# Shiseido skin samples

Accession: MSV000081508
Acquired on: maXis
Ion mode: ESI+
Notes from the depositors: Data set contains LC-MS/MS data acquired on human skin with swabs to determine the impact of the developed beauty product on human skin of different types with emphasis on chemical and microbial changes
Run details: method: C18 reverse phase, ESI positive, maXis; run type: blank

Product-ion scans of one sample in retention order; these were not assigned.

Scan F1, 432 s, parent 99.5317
#mass/charge|RA %
79.019|100
79.519|39
88.027|41
89.214|10
90.524|26
97.029|69
99.533|43

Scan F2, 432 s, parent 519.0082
#mass/charge|RA %
107.083|17
240.133|21
246.923|15
247.085|43
254.979|19
259.920|19
313.278|19
329.184|13
342.923|13
354.210|34
370.164|15
383.182|24
399.430|23
411.363|16
431.214|14
434.232|26
437.952|13
460.503|18
476.313|28
489.815|18
490.150|19
492.149|24
492.820|17
507.504|100
507.994|49
509.294|19
516.354|18
517.348|22

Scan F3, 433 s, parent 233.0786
#mass/charge|RA %
151.926|6
163.088|11
170.996|7
179.970|23
191.161|40
212.147|33
212.934|6
233.077|100

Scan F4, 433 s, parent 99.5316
#mass/charge|RA %
79.016|100
82.012|69
89.023|87
97.028|85

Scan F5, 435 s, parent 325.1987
#mass/charge|RA %
89.049|10
160.085|17
164.147|9
175.144|21
187.149|14
201.124|20
270.927|11
285.183|19
300.042|17
305.872|5
314.924|4
323.251|25
325.199|100

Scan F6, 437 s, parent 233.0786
#mass/charge|RA %
188.124|34
202.127|37
217.074|28
227.098|36
233.081|100

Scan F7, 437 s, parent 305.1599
#mass/charge|RA %
171.124|14
205.073|7
255.094|31
275.976|10
281.160|18
303.156|18
303.229|100

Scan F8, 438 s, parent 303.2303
#mass/charge|RA %
125.108|18
162.998|7
189.047|18
195.172|25
250.049|5
260.103|21
281.177|16
299.193|22
303.229|100

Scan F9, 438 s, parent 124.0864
#mass/charge|RA %
91.029|18
124.087|100

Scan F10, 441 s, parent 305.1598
#mass/charge|RA %
101.016|34
178.072|22
252.057|3
257.293|19
259.053|12
263.917|11
274.164|26
287.153|13
305.160|100

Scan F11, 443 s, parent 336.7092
#mass/charge|RA %
159.109|20
177.005|63
195.020|26
237.151|37
249.058|24
272.885|38
275.858|44
277.210|43
279.221|29
299.121|28
299.787|7
304.198|32
316.208|36
325.205|100
326.236|11
329.857|6
334.216|33

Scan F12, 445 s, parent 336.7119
#mass/charge|RA %
145.108|71
210.967|57
213.171|29
271.091|100
276.348|60
278.895|49
280.967|15
310.978|38
321.291|34
322.329|27
327.655|75
335.157|21

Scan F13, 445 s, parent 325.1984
#mass/charge|RA %
125.137|24
147.115|21
165.161|13
235.168|15
278.911|16
279.902|17
296.248|16
303.193|13
304.008|6
308.882|19
323.155|18
325.202|100

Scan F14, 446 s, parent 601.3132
#mass/charge|RA %
213.029|1
235.085|2
259.035|5
260.039|2
263.161|1
291.149|2
315.096|16
316.100|2
318.104|1
397.099|2
399.357|2
413.185|1
425.167|2
427.077|2
439.352|1
443.185|2
471.174|5
472.177|1
476.526|2
499.203|1
499.251|4
501.256|2
527.235|2
545.250|4
546.261|2
583.448|2
599.418|2
601.310|100

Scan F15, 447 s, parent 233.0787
#mass/charge|RA %
83.979|4
112.034|15
166.927|17
172.915|15
194.133|15
213.913|22
221.957|17
233.077|100

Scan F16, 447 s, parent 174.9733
#mass/charge|RA %
156.962|13
162.970|16
174.970|100

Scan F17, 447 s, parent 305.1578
#mass/charge|RA %
146.087|22
200.896|10
211.158|11
256.868|16
273.159|29
299.086|18
305.157|100

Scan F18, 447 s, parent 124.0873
#mass/charge|RA %
123.087|17
123.966|6
124.015|14
124.037|73
124.089|100

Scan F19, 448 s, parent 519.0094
#mass/charge|RA %
123.081|20
145.106|23
229.248|26
247.927|19
248.926|23
269.903|18
277.139|35
317.895|25
342.926|37
445.802|24
451.501|25
452.823|18
453.941|20
458.805|27
463.817|38
498.490|77
499.510|38
500.333|18
500.809|25
501.849|15
502.792|14
504.373|16
507.490|100
508.514|27
516.383|40
516.531|28
517.360|29
517.390|26

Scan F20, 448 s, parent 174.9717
#mass/charge|RA %
156.961|13
174.971|100

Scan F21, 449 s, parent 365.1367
#mass/charge|RA %
167.043|50
169.123|54
200.115|56
231.048|75
243.106|52
257.075|39
272.887|44
278.995|45
287.842|47
293.029|13
300.884|100
312.826|65
328.884|44
343.191|57
345.317|41

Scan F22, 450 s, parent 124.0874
#mass/charge|RA %
123.092|11
123.985|2
124.036|16
124.054|9
124.088|100

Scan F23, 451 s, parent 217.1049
#mass/charge|RA %
97.031|32
174.971|39
176.106|31
185.142|31
195.121|38
199.831|15
217.105|100

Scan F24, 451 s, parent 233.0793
#mass/charge|RA %
169.881|23
173.016|100
212.137|86
221.151|61
227.956|61

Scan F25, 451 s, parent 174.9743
#mass/charge|RA %
156.957|26
158.078|4
174.975|100

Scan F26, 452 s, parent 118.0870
#mass/charge|RA %
118.032|21
118.086|100

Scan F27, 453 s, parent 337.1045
#mass/charge|RA %
93.068|7
135.116|13
149.141|9
153.126|10
171.137|7
229.126|5
231.158|12
246.811|4
261.150|5
293.220|6
295.177|1
299.905|6
303.306|4
313.693|1
315.149|3
321.307|7
337.103|100

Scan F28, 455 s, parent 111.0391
#mass/charge|RA %
88.523|41
90.525|88
97.030|50
99.510|12
99.531|30
100.510|34
106.034|32
108.520|100
109.504|5

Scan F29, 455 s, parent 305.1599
#mass/charge|RA %
149.096|17
215.058|14
215.090|21
217.099|19
257.252|65
275.257|31
284.860|5
293.112|23
295.197|19
303.214|23
303.241|20
305.159|100

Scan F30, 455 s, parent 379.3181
#mass/charge|RA %
125.055|6
136.086|5
185.135|6
205.035|5
217.163|7
223.125|5
237.188|6
268.124|9
276.060|7
290.111|4
295.184|7
297.203|6
308.905|3
325.970|1
331.213|6
334.172|5
335.016|6
361.316|11
377.237|5
377.295|5
379.319|100

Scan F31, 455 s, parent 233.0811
#mass/charge|RA %
151.078|34
175.042|34
233.080|100

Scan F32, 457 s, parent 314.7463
#mass/charge|RA %
149.060|47
149.082|32
240.918|27
253.880|18
257.249|20
268.098|20
276.221|18
277.252|14
294.737|18
295.199|31
295.230|23
303.235|100
308.905|16
313.198|70
313.240|3

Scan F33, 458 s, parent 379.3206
#mass/charge|RA %
211.025|16
282.314|27
313.200|29
318.151|4
321.307|18
327.156|22
350.194|27
358.202|30
359.211|17
377.266|23
377.305|33
377.656|5
377.778|8
379.316|100

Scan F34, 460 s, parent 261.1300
#mass/charge|RA %
156.931|2
187.032|8
199.145|2
202.892|4
219.128|3
220.900|1
221.150|10
224.909|9
238.908|8
239.254|10
261.130|100

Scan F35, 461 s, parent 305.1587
#mass/charge|RA %
250.685|4
252.147|12
282.153|23
305.155|100

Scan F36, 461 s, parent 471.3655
#mass/charge|RA %
149.129|14
181.156|8
185.095|7
187.964|8
195.099|11
233.070|12
241.156|14
247.172|12
248.935|13
335.183|10
369.287|7
379.021|6
380.948|13
404.094|2
411.744|12
425.340|8
450.770|4
454.821|4
457.005|9
469.291|5
471.368|100

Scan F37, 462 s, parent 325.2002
#mass/charge|RA %
82.073|12
117.992|12
204.180|11
254.119|13
265.257|17
266.260|19
283.172|11
284.266|22
288.148|14
301.892|17
321.213|7
325.199|100

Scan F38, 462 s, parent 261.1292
#mass/charge|RA %
106.063|17
123.109|67
167.141|64
230.986|70
246.143|100

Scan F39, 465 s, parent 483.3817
#mass/charge|RA %
97.101|5
123.114|4
161.100|6
227.125|7
232.928|3
233.154|6
279.176|8
300.139|7
360.851|5
419.810|5
462.329|1
467.350|9
479.482|2
480.267|3
480.324|2
481.351|34
483.378|100

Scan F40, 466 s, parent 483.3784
#mass/charge|RA %
171.103|26
189.112|27
201.158|10
202.107|15
225.115|16
245.068|11
258.075|25
283.893|23
293.286|21
314.157|27
321.317|14
326.890|17
374.188|11
395.254|16
439.839|17
467.235|18
467.355|28
476.668|7
481.361|100

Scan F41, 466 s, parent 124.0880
#mass/charge|RA %
86.995|18
124.087|100

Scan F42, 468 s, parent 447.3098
#mass/charge|RA %
127.851|4
214.919|4
241.005|12
248.939|12
303.243|18
304.818|4
312.236|15
316.862|19
327.285|14
362.338|14
387.267|14
392.337|22
392.822|23
399.224|12
399.359|12
400.850|9
401.336|8
409.339|4
417.301|25
442.293|7
444.314|6
445.291|24
445.369|30
447.306|100

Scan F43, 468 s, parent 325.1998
#mass/charge|RA %
95.039|72
156.098|63
199.184|84
243.145|85
267.282|89
278.905|61
278.988|70
282.688|63
283.352|51
283.695|19
284.185|60
285.302|45
288.115|90
308.946|100
321.179|33

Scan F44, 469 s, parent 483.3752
#mass/charge|RA %
95.083|15
123.131|13
127.073|9
147.118|17
175.100|11
184.892|9
207.107|14
210.109|14
233.158|11
261.184|13
265.162|14
299.859|7
311.874|11
322.873|12
342.093|12
358.425|2
383.241|22
395.224|13
397.247|8
405.401|3
411.855|3
441.813|9
456.798|11
461.199|11
480.328|13
481.358|74
481.465|3
483.380|100

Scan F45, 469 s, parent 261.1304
#mass/charge|RA %
111.080|100
195.071|58
203.080|71
227.058|52
250.145|18
259.115|99

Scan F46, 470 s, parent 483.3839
#mass/charge|RA %
117.070|13
298.935|9
304.857|12
313.214|21
314.856|20
321.321|17
323.276|19
391.303|5
420.814|7
442.446|7
477.162|5
480.944|13
481.357|26
483.385|100

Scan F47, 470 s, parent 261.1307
#mass/charge|RA %
221.090|14
238.912|21
249.640|13
261.130|100

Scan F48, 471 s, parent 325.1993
#mass/charge|RA %
98.974|16
119.088|19
158.011|9
158.966|12
198.964|11
207.044|14
231.036|10
251.220|13
272.887|11
277.903|14
315.682|15
325.199|100

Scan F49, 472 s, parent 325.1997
#mass/charge|RA %
102.961|6
129.129|12
153.010|15
157.157|9
161.130|13
165.169|12
176.026|26
188.151|12
189.167|9
199.039|9
199.149|7
203.183|10
211.061|10
236.185|8
237.183|9
254.110|8
254.988|5
269.230|19
284.247|9
300.685|7
308.868|8
309.162|5
309.273|5
310.685|17
315.683|8
316.189|5
323.187|11
325.197|100

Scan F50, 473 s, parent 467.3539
#mass/charge|RA %
95.086|50
123.081|44
125.060|74
135.115|69
151.112|80
171.119|69
187.151|49
189.160|50
217.159|46
234.137|48
240.910|41
324.895|17
329.260|49
368.870|34
376.810|62
391.321|50
394.820|47
407.338|83
425.368|37
428.851|18
429.265|100
449.329|73
450.349|63
452.732|17
459.249|62
459.893|24
464.289|36
465.340|55

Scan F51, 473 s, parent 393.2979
#mass/charge|RA %
215.180|15
283.252|10
294.864|10
317.094|10
339.035|12
359.292|15
361.188|9
367.250|10
375.326|12
393.301|100
